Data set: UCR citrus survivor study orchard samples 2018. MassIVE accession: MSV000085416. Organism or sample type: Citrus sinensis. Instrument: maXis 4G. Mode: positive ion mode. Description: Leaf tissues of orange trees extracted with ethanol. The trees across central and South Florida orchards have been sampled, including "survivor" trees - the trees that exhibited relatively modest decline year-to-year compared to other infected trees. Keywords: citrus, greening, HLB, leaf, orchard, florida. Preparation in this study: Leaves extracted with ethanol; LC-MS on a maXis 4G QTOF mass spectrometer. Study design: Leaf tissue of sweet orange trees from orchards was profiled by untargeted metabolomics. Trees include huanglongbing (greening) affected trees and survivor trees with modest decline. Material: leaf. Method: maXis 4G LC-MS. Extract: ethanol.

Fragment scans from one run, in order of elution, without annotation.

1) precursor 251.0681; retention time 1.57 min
(251.0668 1.00); (91.0557 0.26); (105.0353 0.21); (152.0730 0.19); (204.0701 0.18); (206.0791 0.18); (159.0026 0.17); (203.0797 0.17); (174.0903 0.15); (99.0441 0.15); (134.0495 0.15); (209.0219 0.15); (127.8969 0.14); (150.0709 0.14); (143.0487 0.13); (233.0978 0.13); (101.0222 0.12); (123.0744 0.12); (195.0656 0.12); (175.1482 0.12); (147.0497 0.11); (159.1181 0.11)

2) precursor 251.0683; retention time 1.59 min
(251.0660 1.00); (134.0448 0.63); (105.0365 0.51); (145.0289 0.46); (195.0638 0.21); (206.0437 0.21); (107.0533 0.20); (146.0683 0.20); (161.0135 0.19); (222.0859 0.18); (232.1037 0.18); (208.0274 0.18); (85.0301 0.17); (170.9949 0.17); (177.0557 0.17); (158.9986 0.16); (171.0296 0.16); (135.1186 0.15); (177.0089 0.15); (127.0385 0.15); (91.0564 0.15); (124.0879 0.14)

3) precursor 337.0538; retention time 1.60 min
(176.0709 1.00); (337.0518 0.72); (177.0543 0.24); (147.0427 0.14); (178.0578 0.10); (217.0473 0.10); (145.0313 0.09); (319.0506 0.08); (215.0148 0.07); (231.0563 0.07); (127.0403 0.07); (242.0829 0.07); (259.1040 0.07); (318.1304 0.07); (229.0887 0.07); (81.0714 0.06); (141.0448 0.06); (175.9721 0.06); (149.1362 0.06); (245.0673 0.06); (117.0612 0.05); (335.1432 0.05)

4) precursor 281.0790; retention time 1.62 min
(281.0819 1.00); (221.0759 0.16); (119.0494 0.12); (279.1725 0.11); (177.0571 0.10); (206.0976 0.10); (178.0618 0.10); (146.0232 0.09); (119.0752 0.08); (225.9636 0.08); (157.0892 0.08); (177.0220 0.08); (168.0708 0.07); (197.1361 0.07); (130.0838 0.07); (147.1109 0.07); (111.0775 0.07); (185.1032 0.07); (204.0103 0.07); (179.0339 0.07); (267.0601 0.06); (113.0192 0.06)

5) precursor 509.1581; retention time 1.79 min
(281.0789 1.00); (251.0701 0.45); (177.0550 0.36); (282.0803 0.18); (326.1408 0.15); (299.0934 0.13); (269.0792 0.12); (145.0279 0.08); (488.1935 0.07); (507.2462 0.06); (489.1897 0.06); (121.1014 0.06); (259.0958 0.06); (151.0416 0.05); (252.0742 0.05); (145.0645 0.05); (99.0423 0.05); (207.0635 0.05); (227.1225 0.05); (137.0592 0.05); (190.0870 0.05); (133.1035 0.04)

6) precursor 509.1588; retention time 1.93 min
(183.0660 1.00); (281.0789 0.53); (251.0690 0.31); (177.0547 0.27); (259.0970 0.22); (282.0840 0.14); (326.1381 0.13); (207.0641 0.11); (165.0562 0.11); (229.0853 0.11); (299.0926 0.10); (260.1024 0.07); (121.0644 0.07); (509.1591 0.07); (252.0690 0.07); (175.0382 0.06); (145.0286 0.06); (488.1949 0.05); (489.2019 0.05); (184.0678 0.05); (150.0922 0.05); (137.0590 0.04)

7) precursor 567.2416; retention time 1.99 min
(567.2414 1.00); (481.2034 0.65); (177.0567 0.29); (259.1208 0.20); (207.0664 0.20); (421.1699 0.15); (299.1099 0.15); (439.1799 0.15); (302.1250 0.13); (565.1759 0.12); (284.1153 0.11); (301.0559 0.10); (178.0542 0.10); (208.0674 0.09); (433.1144 0.08); (564.2754 0.08); (316.0833 0.08); (145.0294 0.07); (379.1611 0.07); (422.1781 0.07); (482.2188 0.07); (203.1852 0.07)

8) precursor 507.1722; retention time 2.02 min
(183.0658 1.00); (207.0666 0.45); (281.0798 0.31); (165.0559 0.15); (259.0956 0.14); (251.0694 0.13); (184.0689 0.12); (175.0397 0.10); (177.0555 0.07); (242.1165 0.06); (369.1172 0.06); (137.0604 0.06); (229.0882 0.06); (345.1159 0.05); (208.0697 0.05); (119.0489 0.04); (145.0525 0.04); (260.1305 0.04); (488.1978 0.04)

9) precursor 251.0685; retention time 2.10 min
(251.0693 1.00); (120.0812 0.21); (177.0545 0.18); (161.0584 0.17); (206.0802 0.15); (190.0933 0.15); (201.0948 0.14); (191.0663 0.14); (129.0697 0.13); (178.2118 0.13); (249.0346 0.13); (149.0898 0.13); (151.0799 0.13); (233.1153 0.12); (205.1594 0.12); (232.0947 0.12); (249.1130 0.12); (144.0563 0.12); (142.9987 0.12); (146.0726 0.12); (219.0631 0.11); (235.0599 0.11)

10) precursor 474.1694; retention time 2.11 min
(430.1799 1.00); (185.0987 0.53); (474.1701 0.35); (207.0658 0.25); (431.1832 0.22); (229.0864 0.18); (225.1496 0.17); (127.0327 0.17); (207.1387 0.15); (203.0713 0.14); (186.1042 0.12); (126.0255 0.09); (432.1810 0.08); (230.0939 0.05); (175.0385 0.05); (123.1170 0.05); (85.0282 0.04); (177.0557 0.04)

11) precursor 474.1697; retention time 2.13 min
(185.0985 1.00); (430.1810 0.98); (474.1700 0.38); (127.0326 0.34); (203.0699 0.28); (186.1043 0.24); (207.0664 0.23); (431.1847 0.21); (229.0865 0.13); (175.0386 0.13); (126.0239 0.12); (207.1390 0.11); (225.1499 0.08); (432.1854 0.06); (123.1174 0.06); (177.0555 0.05); (245.0809 0.05); (187.0975 0.05); (187.0393 0.05); (230.0948 0.04); (204.0757 0.04); (189.1277 0.04)

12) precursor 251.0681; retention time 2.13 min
(251.0679 1.00); (205.0793 0.14); (129.0684 0.13); (249.1129 0.12); (162.0968 0.11); (219.1039 0.10); (194.1014 0.10); (158.0708 0.09); (172.0500 0.09); (177.0538 0.08); (201.0582 0.08); (174.9921 0.07); (85.0668 0.06); (141.0716 0.06); (162.9891 0.06); (175.1122 0.06); (95.0078 0.06); (121.0257 0.06); (86.0988 0.06); (165.1281 0.06); (95.0505 0.06); (133.0989 0.06)

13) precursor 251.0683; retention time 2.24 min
(251.0707 1.00); (171.1290 0.19); (142.0852 0.16); (233.1166 0.16); (195.9392 0.15); (149.0882 0.15); (155.0695 0.14); (213.0545 0.14); (95.0489 0.14); (173.1031 0.14); (224.0496 0.14); (228.0365 0.14); (116.0584 0.13); (225.0113 0.13); (240.1180 0.13); (178.0629 0.13); (163.0711 0.13); (234.2322 0.13); (163.0093 0.12); (204.1354 0.12); (195.0608 0.12); (217.1173 0.12)

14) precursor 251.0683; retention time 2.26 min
(251.0701 1.00); (195.0676 0.14); (98.0321 0.08); (189.0730 0.07); (135.0478 0.07); (201.0897 0.07); (139.0782 0.06); (187.1057 0.06); (152.9894 0.06); (245.0128 0.06); (168.0365 0.06); (194.0875 0.06); (202.0558 0.06); (217.1291 0.06); (105.0610 0.05); (140.9917 0.05); (228.9509 0.05); (249.1079 0.05); (97.0278 0.05); (138.0577 0.05); (179.0494 0.05); (195.0942 0.05)

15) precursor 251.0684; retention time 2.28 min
(251.0698 1.00); (81.0698 0.22); (129.0705 0.19); (217.1225 0.19); (179.0471 0.18); (97.0243 0.17); (235.1462 0.16); (145.0499 0.14); (177.0560 0.14); (149.0594 0.14); (151.1108 0.13); (141.0689 0.13); (135.0846 0.12); (178.0761 0.12); (209.1086 0.12); (178.0559 0.12); (109.1023 0.11); (123.1240 0.11); (159.1205 0.11); (245.0343 0.11); (143.0164 0.11); (98.9746 0.11)

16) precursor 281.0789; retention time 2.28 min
(281.0764 1.00); (251.0720 0.28); (183.0388 0.25); (237.0886 0.17); (260.1299 0.17); (261.0573 0.17); (263.0819 0.16); (99.0479 0.16); (215.0971 0.16); (241.0701 0.16); (93.0698 0.15); (177.0579 0.15); (110.1022 0.14); (192.0900 0.14); (258.0840 0.14); (160.0770 0.13); (193.0242 0.13); (235.1778 0.13); (263.1546 0.13); (98.9702 0.13); (272.0735 0.13); (124.9907 0.12)

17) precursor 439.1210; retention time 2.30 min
(439.1229 1.00); (353.0837 0.62); (354.0899 0.15); (127.0380 0.04); (293.0639 0.04); (437.2124 0.04); (151.0416 0.03); (207.0663 0.03); (437.1052 0.03); (189.0911 0.03); (135.1192 0.03); (416.0944 0.03); (437.1379 0.03); (289.0551 0.03); (155.1428 0.02)

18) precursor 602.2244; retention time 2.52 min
(234.1140 1.00); (602.2216 0.73); (232.0979 0.53); (600.2115 0.41); (190.0860 0.35); (189.0773 0.30); (207.0666 0.26); (235.1144 0.23); (345.2364 0.17); (249.1130 0.15); (396.1646 0.13); (216.0995 0.09); (349.1518 0.09); (175.0662 0.09); (394.1480 0.09); (599.2238 0.08); (327.1651 0.08); (346.2445 0.08); (174.0527 0.07); (175.0370 0.07); (125.0582 0.07); (243.1708 0.07)

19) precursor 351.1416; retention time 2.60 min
(247.1322 1.00); (127.0011 0.43); (349.1433 0.38); (265.1408 0.27); (248.1308 0.12); (162.0914 0.11); (207.0624 0.10); (98.9758 0.09); (349.2787 0.09); (85.0292 0.09); (181.0513 0.06); (214.0589 0.06); (285.0766 0.05); (169.1276 0.05); (107.0858 0.05); (175.0351 0.05); (266.1455 0.05); (136.0788 0.05); (273.0811 0.05); (152.9866 0.05); (291.0804 0.04); (230.0847 0.04)

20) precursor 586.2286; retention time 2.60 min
(586.2303 1.00); (380.1706 0.66); (218.1173 0.27); (207.0654 0.23); (381.1741 0.18); (175.0387 0.13); (174.0909 0.10); (147.0449 0.05); (327.1602 0.05); (200.1069 0.05); (208.0718 0.04); (219.1208 0.03)

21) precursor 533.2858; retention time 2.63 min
(533.2869 1.00); (207.0656 0.74); (175.0394 0.20); (259.0980 0.14); (369.1206 0.13); (160.0776 0.09); (208.0681 0.07); (147.0441 0.06); (177.0550 0.06); (167.0691 0.04); (176.0401 0.04); (355.1199 0.04); (192.0681 0.04); (242.1169 0.03); (146.0614 0.03); (137.0596 0.03); (119.0482 0.03)

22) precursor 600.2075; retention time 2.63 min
(232.0962 1.00); (274.0720 0.88); (600.2071 0.52); (264.1236 0.44); (223.0963 0.37); (121.0288 0.35); (189.0776 0.27); (436.1286 0.23); (218.1178 0.22); (275.0703 0.19); (598.1796 0.18); (207.0654 0.17); (394.1499 0.16); (273.0755 0.15); (345.2426 0.11); (190.0839 0.11); (233.1011 0.11); (153.0187 0.10); (177.0583 0.10); (437.1273 0.08); (174.0916 0.08); (175.0364 0.07)

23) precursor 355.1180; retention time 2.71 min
(355.1211 1.00); (201.0572 0.89); (137.0588 0.41); (175.0387 0.38); (262.0591 0.34); (294.0878 0.31); (205.0668 0.27); (206.0694 0.26); (167.0716 0.24); (337.1075 0.24); (232.0722 0.23); (121.1007 0.22); (305.0837 0.22); (229.0865 0.18); (307.0966 0.18); (153.0203 0.18); (277.0786 0.18); (179.1066 0.16); (153.0714 0.15); (186.0344 0.15); (243.0246 0.15); (183.0827 0.15)

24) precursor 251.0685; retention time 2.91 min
(251.0672 1.00); (166.0829 0.11); (209.1074 0.10); (191.1451 0.10); (195.0648 0.09); (233.0841 0.09); (114.0644 0.08); (128.0423 0.07); (204.0791 0.07); (218.0599 0.07); (208.0707 0.06); (86.0330 0.06); (135.0839 0.05); (154.1282 0.05); (171.1007 0.05); (209.0783 0.05); (135.0412 0.04); (244.9993 0.04); (163.0398 0.03); (189.1679 0.03)

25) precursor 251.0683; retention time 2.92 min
(251.0673 1.00); (205.1726 0.11); (218.1099 0.10); (95.0479 0.09); (215.0358 0.09); (192.0242 0.08); (174.0993 0.08); (181.1074 0.08); (217.0588 0.08); (229.0226 0.08); (233.1258 0.08); (131.0610 0.07); (232.1411 0.07); (119.0863 0.07); (192.0518 0.07); (177.0037 0.06); (216.1732 0.06); (136.1006 0.06); (133.0944 0.06); (205.0881 0.05); (245.0275 0.05); (172.0546 0.05)

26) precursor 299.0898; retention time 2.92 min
(299.0914 1.00); (175.0372 0.11); (207.0584 0.06); (297.1684 0.06); (259.0504 0.05); (227.0557 0.05); (145.0679 0.05); (176.0340 0.05); (288.0650 0.04); (254.1481 0.04); (144.0677 0.04); (266.1032 0.04); (287.0497 0.04); (206.0266 0.04); (95.0875 0.04); (202.0838 0.03); (240.0611 0.03); (86.0947 0.03); (119.0877 0.03); (123.0819 0.03); (232.1038 0.03); (109.0191 0.03)

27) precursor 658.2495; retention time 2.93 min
(658.2495 1.00); (290.1388 0.66); (218.0812 0.44); (272.1284 0.31); (347.0749 0.31); (349.0823 0.23); (348.0821 0.21); (207.0665 0.14); (332.0550 0.13); (655.3338 0.12); (291.1423 0.11); (188.0721 0.11); (213.0522 0.09); (175.0399 0.09); (242.0823 0.09); (229.0894 0.08); (240.1042 0.07); (127.0408 0.07); (163.0713 0.07); (181.0491 0.06); (257.1046 0.06); (273.1282 0.05)

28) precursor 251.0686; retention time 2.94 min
(251.0689 1.00); (134.0604 0.19); (195.0625 0.13); (191.1096 0.13); (229.0271 0.13); (161.0863 0.13); (234.1142 0.12); (221.0793 0.11); (204.1410 0.11); (238.1030 0.10); (111.0349 0.10); (149.0680 0.10); (146.0611 0.09); (249.1199 0.09); (107.0499 0.09); (145.1010 0.09); (206.0836 0.09); (177.0528 0.09); (232.1033 0.09); (85.0270 0.09); (93.0696 0.09); (95.0082 0.08)

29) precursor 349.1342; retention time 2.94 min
(347.0774 1.00); (245.1145 0.76); (145.0271 0.64); (137.0559 0.61); (182.0809 0.55); (177.0564 0.42); (237.0787 0.41); (147.0413 0.40); (109.0990 0.34); (244.1742 0.33); (214.1318 0.29); (183.0250 0.24); (106.0393 0.23); (131.0136 0.23); (329.1772 0.23); (331.1413 0.23); (187.0719 0.22); (191.1422 0.22); (131.0841 0.21); (185.0603 0.21); (173.0938 0.21); (319.0636 0.20)

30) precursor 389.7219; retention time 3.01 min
(389.7237 1.00); (340.2021 0.42); (375.7238 0.35); (86.0957 0.28); (376.2282 0.21); (354.1982 0.13); (340.7086 0.12); (349.1418 0.12); (381.2123 0.12); (170.0602 0.10); (161.0985 0.09); (138.1232 0.09); (165.0914 0.08); (207.0633 0.08); (130.0635 0.07); (306.1886 0.07); (195.1134 0.07); (181.0833 0.07); (147.0817 0.06); (159.0933 0.06); (185.1059 0.06); (207.1013 0.06)

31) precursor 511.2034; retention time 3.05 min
(494.1776 1.00); (281.0791 0.30); (495.1820 0.21); (307.1301 0.17); (251.0694 0.15); (191.0825 0.13); (451.1736 0.11); (173.0713 0.08); (245.0814 0.08); (216.0759 0.07); (389.1726 0.07); (207.0655 0.07); (496.1824 0.06); (282.0821 0.06); (299.0894 0.05); (433.1629 0.05); (245.1280 0.05); (127.0378 0.04); (177.0531 0.04); (509.1303 0.04)

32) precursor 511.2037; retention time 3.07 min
(281.0800 1.00); (494.1770 0.85); (251.0674 0.44); (495.1797 0.23); (282.0814 0.19); (245.0817 0.18); (299.0869 0.17); (177.0539 0.17); (509.1599 0.15); (307.1278 0.14); (337.0545 0.09); (175.0378 0.09); (127.0385 0.09); (451.1807 0.09); (207.0654 0.09); (269.0786 0.09); (252.0686 0.07); (351.2192 0.07); (283.0818 0.07); (244.0999 0.07); (468.1667 0.06); (246.0875 0.06)

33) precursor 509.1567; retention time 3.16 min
(281.0778 1.00); (177.0540 0.63); (348.1074 0.62); (251.0688 0.49); (282.0815 0.28); (349.1174 0.24); (145.0288 0.19); (318.0625 0.18); (333.0811 0.16); (137.0588 0.15); (178.0604 0.14); (299.0891 0.13); (289.0515 0.12); (492.1495 0.12); (244.0981 0.11); (253.0808 0.11); (337.0524 0.10); (229.0892 0.09); (207.0628 0.09); (195.0656 0.09); (149.0623 0.08); (269.0826 0.06)

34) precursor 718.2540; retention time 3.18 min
(209.0815 1.00); (191.0707 0.74); (387.1444 0.73); (151.0401 0.44); (207.0651 0.23); (177.0558 0.20); (355.1206 0.18); (388.1446 0.18); (137.0607 0.17); (181.0494 0.15); (163.0736 0.15); (417.1590 0.15); (223.0437 0.14); (263.0918 0.13); (167.0684 0.12); (131.0503 0.12); (210.0859 0.11); (229.0845 0.11); (175.0362 0.09); (193.0822 0.08); (325.1078 0.08); (716.3238 0.08)

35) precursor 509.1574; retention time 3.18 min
(281.0792 1.00); (251.0683 0.52); (177.0549 0.51); (348.1111 0.46); (207.0644 0.34); (282.0793 0.22); (145.0281 0.19); (318.0608 0.18); (299.0912 0.17); (289.0554 0.12); (333.0846 0.11); (259.1005 0.10); (229.0832 0.09); (275.0387 0.09); (345.0985 0.07); (281.0380 0.07); (361.0939 0.07); (178.0571 0.07); (303.0386 0.07); (165.0668 0.06); (109.0999 0.06); (137.0593 0.06)

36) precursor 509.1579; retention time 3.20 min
(281.0800 1.00); (207.0675 0.37); (177.0545 0.36); (251.0703 0.33); (175.0390 0.14); (282.0811 0.14); (145.0309 0.13); (269.0788 0.10); (348.1071 0.09); (299.0911 0.08); (208.0706 0.08); (199.0374 0.07); (337.0576 0.05); (351.1034 0.05); (119.0482 0.04); (229.0864 0.04); (147.0453 0.04)

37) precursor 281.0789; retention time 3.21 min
(281.0813 1.00); (139.0404 0.40); (121.0327 0.39); (262.1303 0.18); (128.9839 0.16); (105.0318 0.15); (184.0820 0.14); (132.9587 0.13); (97.1035 0.13); (119.0227 0.13); (259.0713 0.13); (200.0033 0.12); (205.0470 0.12); (208.1056 0.12); (272.1527 0.12); (258.1222 0.11); (222.1081 0.11); (137.0580 0.11); (160.1119 0.11); (244.7554 0.11); (263.0845 0.10); (113.0394 0.09)

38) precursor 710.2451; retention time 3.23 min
(153.0543 1.00); (500.1551 0.70); (207.0656 0.63); (468.1281 0.49); (530.1660 0.35); (353.1008 0.29); (293.0804 0.23); (177.0534 0.19); (469.1248 0.17); (501.1647 0.16); (326.1376 0.15); (512.1579 0.14); (167.0684 0.12); (325.1057 0.12); (369.1293 0.12); (175.0378 0.11); (125.0596 0.11); (251.0677 0.11); (93.0348 0.10); (385.1318 0.10); (531.1662 0.10); (147.0457 0.09)

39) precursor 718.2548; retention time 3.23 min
(209.0818 1.00); (191.0699 0.62); (387.1453 0.59); (151.0392 0.43); (137.0589 0.30); (177.0551 0.23); (181.0511 0.17); (149.0601 0.15); (635.1865 0.14); (210.0850 0.13); (229.0861 0.12); (223.0443 0.12); (388.1472 0.11); (263.0854 0.10); (207.0644 0.10); (131.0482 0.09); (167.0717 0.09); (389.1524 0.09); (417.1534 0.08); (148.0537 0.08); (327.1219 0.08); (355.1185 0.08)

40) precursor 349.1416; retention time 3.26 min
(349.1436 1.00); (207.0689 0.10); (131.0806 0.10); (161.1029 0.08); (208.0670 0.08); (305.0730 0.07); (187.0608 0.07); (137.0623 0.06); (204.1081 0.06); (331.1032 0.06); (283.7957 0.06); (287.0783 0.06); (337.1115 0.06); (177.0496 0.06); (237.2614 0.06); (326.1917 0.06); (204.0005 0.06); (75.0521 0.06); (155.0846 0.06); (315.0751 0.06); (93.0714 0.06); (239.1162 0.06)

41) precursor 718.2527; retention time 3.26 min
(207.0654 1.00); (209.0800 0.96); (191.0714 0.80); (387.1480 0.56); (181.0504 0.49); (137.0620 0.44); (167.0707 0.44); (716.3781 0.42); (151.0403 0.40); (417.1587 0.39); (175.0409 0.32); (388.1463 0.30); (177.0536 0.28); (355.1227 0.26); (325.1146 0.25); (192.0738 0.24); (229.0882 0.24); (330.2719 0.23); (210.0859 0.22); (716.2705 0.22); (716.4136 0.22); (145.0312 0.21)

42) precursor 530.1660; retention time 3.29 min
(162.0561 1.00); (207.0652 0.52); (266.1402 0.18); (163.0581 0.13); (175.0401 0.11); (177.0534 0.07); (192.1382 0.06); (259.0961 0.06); (220.1343 0.06); (127.0376 0.05); (147.0452 0.05); (311.1552 0.04); (267.1473 0.04)

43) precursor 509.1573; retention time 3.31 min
(281.0800 1.00); (251.0686 0.58); (177.0551 0.57); (299.0884 0.25); (282.0812 0.20); (337.0551 0.16); (507.2124 0.15); (145.0295 0.15); (178.0591 0.10); (207.0657 0.10); (252.0724 0.09); (269.0767 0.08); (345.0574 0.06); (379.1085 0.05); (259.0840 0.05); (248.0985 0.04); (84.0808 0.04); (258.0710 0.04); (253.0714 0.04)

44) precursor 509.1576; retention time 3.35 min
(177.0557 1.00); (281.0798 0.98); (251.0688 0.54); (507.2264 0.22); (145.0294 0.18); (337.0552 0.15); (282.0829 0.13); (300.0930 0.12); (252.0703 0.11); (299.0875 0.11); (199.0364 0.09); (117.0327 0.08); (240.0621 0.07); (289.0562 0.07); (178.0541 0.07); (242.1066 0.06); (219.1380 0.06); (177.0295 0.06); (507.1523 0.06); (421.1046 0.06); (311.1441 0.05); (205.1254 0.05)

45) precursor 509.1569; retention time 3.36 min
(281.0804 1.00); (251.0682 0.43); (177.0554 0.33); (299.0873 0.22); (282.0817 0.20); (348.1063 0.16); (507.1509 0.12); (337.0558 0.12); (507.2185 0.11); (135.0802 0.09); (252.0714 0.09); (287.0381 0.07); (509.1629 0.06); (333.0882 0.06); (219.1358 0.06); (121.0278 0.06); (247.1282 0.05); (185.1293 0.05); (137.0616 0.05); (178.0583 0.05); (145.0273 0.05); (249.1071 0.05)

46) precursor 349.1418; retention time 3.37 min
(349.1437 1.00); (207.0680 0.13); (233.1224 0.10); (297.0847 0.08); (101.0821 0.07); (214.0621 0.07); (252.9850 0.07); (300.1963 0.07); (182.9985 0.06); (124.0857 0.05); (91.0563 0.05); (208.0673 0.05); (275.0764 0.05); (335.0768 0.05); (147.0425 0.05); (168.1702 0.05); (227.1859 0.05); (229.0899 0.05); (329.1088 0.05); (85.0276 0.05); (194.0941 0.05); (264.0954 0.05)

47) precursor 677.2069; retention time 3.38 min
(457.1115 1.00); (677.2090 0.96); (659.1912 0.79); (207.0655 0.70); (325.0702 0.65); (177.0512 0.59); (557.1674 0.55); (675.2307 0.50); (349.1432 0.46); (337.0717 0.41); (355.0834 0.39); (660.2036 0.37); (83.0477 0.35); (641.1764 0.33); (379.0782 0.31); (439.0997 0.28); (375.1078 0.28); (337.1091 0.26); (365.0990 0.25); (355.1210 0.24); (391.0828 0.24); (458.1104 0.24)

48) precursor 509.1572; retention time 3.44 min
(281.0796 1.00); (251.0671 0.50); (177.0539 0.27); (299.0900 0.22); (134.0613 0.20); (282.0835 0.17); (507.2254 0.15); (207.0635 0.09); (345.0971 0.09); (145.0306 0.09); (507.1487 0.08); (506.6561 0.06); (467.2300 0.06); (289.0529 0.06); (127.0386 0.05); (189.0596 0.05); (348.0974 0.04); (283.0847 0.04); (121.0640 0.04)

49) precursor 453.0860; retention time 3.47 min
(203.0712 1.00); (245.0804 0.32); (204.0754 0.16); (175.0394 0.15); (187.0397 0.14); (246.0850 0.08); (229.0872 0.07); (288.0887 0.05)

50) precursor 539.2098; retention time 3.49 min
(539.2092 1.00); (453.1736 0.59); (281.0795 0.25); (454.1762 0.14); (435.1629 0.05); (282.0884 0.05); (393.1555 0.04); (299.0934 0.04); (537.2554 0.03); (436.1659 0.03); (167.0328 0.03); (307.0903 0.02)

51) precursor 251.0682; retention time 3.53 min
(251.0677 1.00); (176.8336 0.08); (247.0736 0.07); (171.0793 0.06); (161.0183 0.06); (147.0768 0.06); (183.0654 0.06); (235.0626 0.05); (110.9759 0.05); (179.1058 0.05); (196.0748 0.05); (110.1031 0.05); (97.0661 0.05); (195.0508 0.05); (214.0237 0.05); (206.0796 0.04); (139.0783 0.04); (84.9619 0.04); (190.0895 0.04); (81.0667 0.04); (233.1513 0.04); (146.9742 0.04)

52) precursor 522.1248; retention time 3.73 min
(274.0711 1.00); (522.1263 0.43); (275.0737 0.15); (231.0516 0.08)

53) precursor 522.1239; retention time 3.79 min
(274.0712 1.00); (522.1277 0.48); (275.0758 0.15); (231.0524 0.15); (259.0488 0.06); (228.1033 0.05); (267.0608 0.05); (276.0743 0.04); (265.0842 0.04); (259.0923 0.04); (520.3424 0.04)

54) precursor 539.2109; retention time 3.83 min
(539.2133 1.00); (281.0781 0.52); (453.1710 0.45); (275.2004 0.15); (282.0783 0.14); (293.2103 0.12); (273.0654 0.12); (288.0869 0.11); (273.1519 0.09); (127.0391 0.09); (454.1817 0.08); (302.1842 0.08); (405.1274 0.07); (356.0208 0.07); (323.1550 0.06); (537.2714 0.06); (477.2858 0.06); (268.0594 0.05); (167.0985 0.05); (267.0645 0.05); (293.1678 0.05); (214.1199 0.05)

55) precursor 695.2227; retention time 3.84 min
(389.1234 1.00); (390.1299 0.29); (273.1485 0.27); (291.1589 0.21); (651.3514 0.19); (328.1552 0.15); (331.0813 0.14); (695.2230 0.14); (356.0900 0.14); (207.0659 0.13); (255.1422 0.12); (175.0414 0.11); (274.1493 0.09); (367.1222 0.08); (447.2909 0.07); (374.0985 0.07); (435.2045 0.07); (137.0637 0.07); (177.0541 0.07); (591.3424 0.07); (652.3641 0.07); (165.0914 0.06)

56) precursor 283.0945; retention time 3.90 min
(283.0967 1.00); (213.0402 0.17); (281.0791 0.07); (273.0757 0.05); (123.1167 0.03); (181.0890 0.03); (231.1266 0.03); (165.0548 0.03); (145.1037 0.02); (192.0078 0.02); (109.1054 0.02); (111.1089 0.02); (194.7939 0.02); (233.1165 0.02); (243.0802 0.02); (274.2548 0.02); (125.0317 0.02); (156.0850 0.02); (237.1855 0.02); (77.0309 0.02); (265.0898 0.02); (167.0735 0.02)

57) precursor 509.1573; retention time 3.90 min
(281.0789 1.00); (165.0904 0.59); (383.6778 0.48); (283.0952 0.38); (251.0672 0.36); (282.1144 0.18); (507.2182 0.18); (282.0830 0.17); (269.0832 0.12); (213.0406 0.12); (384.1757 0.11); (337.2397 0.09); (252.0623 0.09); (304.1300 0.08); (289.0528 0.08); (121.1027 0.07); (233.0981 0.07); (230.0849 0.07); (384.6737 0.07); (276.0827 0.07); (284.0965 0.06); (166.0962 0.06)

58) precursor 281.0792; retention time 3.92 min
(213.0414 1.00); (281.0804 0.82); (219.1749 0.11); (214.0447 0.11); (212.8756 0.07); (202.0929 0.07); (83.0884 0.07); (132.0524 0.06); (241.1017 0.06); (97.0306 0.06); (79.0558 0.06); (268.8033 0.06); (221.1152 0.05); (244.0815 0.05); (129.0678 0.05); (189.0579 0.05); (107.0841 0.04); (198.0936 0.04)

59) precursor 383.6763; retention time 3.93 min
(383.6772 1.00); (374.6729 0.16); (369.1718 0.06); (313.1399 0.05); (375.1786 0.05); (130.0669 0.02); (369.6823 0.02); (360.6772 0.02); (361.6745 0.02); (274.0994 0.02); (137.0607 0.02); (368.6742 0.02); (189.0532 0.02); (326.1501 0.02); (160.0768 0.02); (341.1661 0.02); (296.1147 0.02); (181.0905 0.02); (214.0133 0.02); (332.1658 0.02); (298.1294 0.02); (297.1150 0.02)

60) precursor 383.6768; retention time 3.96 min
(383.6746 1.00); (313.1430 0.25); (167.0682 0.15); (374.6699 0.15); (229.0884 0.12); (327.1644 0.12); (79.0548 0.09); (370.1741 0.09); (367.1255 0.09); (257.0771 0.09); (130.0670 0.09); (179.0838 0.09); (270.1535 0.09); (149.0933 0.08); (323.0941 0.08); (252.0758 0.08); (379.0720 0.08); (206.0597 0.07); (228.0427 0.07); (208.0901 0.07); (221.1165 0.07); (233.1590 0.07)
